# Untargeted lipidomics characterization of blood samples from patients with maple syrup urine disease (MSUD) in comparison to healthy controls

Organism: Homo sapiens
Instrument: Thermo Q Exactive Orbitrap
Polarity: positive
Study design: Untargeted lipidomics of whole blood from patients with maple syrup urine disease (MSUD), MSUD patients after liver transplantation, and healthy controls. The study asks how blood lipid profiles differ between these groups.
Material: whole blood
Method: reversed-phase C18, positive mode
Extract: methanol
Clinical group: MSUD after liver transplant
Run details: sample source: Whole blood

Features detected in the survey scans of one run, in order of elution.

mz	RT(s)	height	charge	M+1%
830.7233	209	2.6e5	-	-
156.1385	209	1.0e5	-	-
358.2409	209	5.6e4	-	-
330.2097	209	5.3e4	-	-
264.1449	210	9.9e4	-	-
240.2323	210	6.2e4	-	-
227.1280	210	5.4e4	-	-
420.3192	212	3.2e5	-	-
520.4360	212	3.0e5	1	43
167.1544	212	2.9e5	-	-
521.4569	212	2.7e5	-	-
268.9983	212	2.5e5	-	-
170.1541	212	2.4e5	-	-
799.6750	212	2.3e5	-	-
284.9723	212	2.2e5	-	-
495.4405	212	2.1e5	-	-
547.4709	212	1.8e5	-	-
140.1264	212	1.7e5	-	-
226.2167	212	1.2e5	-	-
765.5770	212	1.1e5	-	-
172.1155	212	1.0e5	-	-
342.3366	212	8.9e4	-	-
382.9492	212	7.9e4	-	-
464.9526	212	7.7e4	-	-
316.3208	212	7.6e4	-	-
534.4518	212	7.2e4	-	-
785.5880	212	7.2e4	-	-
227.2006	212	6.6e4	-	-
740.5221	212	6.6e4	-	-
351.0015	212	6.3e4	-	-
211.1331	212	5.4e4	-	-
506.4207	213	3.1e5	1	34
570.4576	213	2.7e5	-	-
458.4202	213	1.8e5	1	43
167.0340	213	1.2e5	-	-
726.5713	213	1.1e5	-	-
251.1279	213	7.8e4	-	-
494.4111	213	6.1e4	-	-
301.2372	213	5.6e4	-	-
180.1748	213	4.5e4	-	-
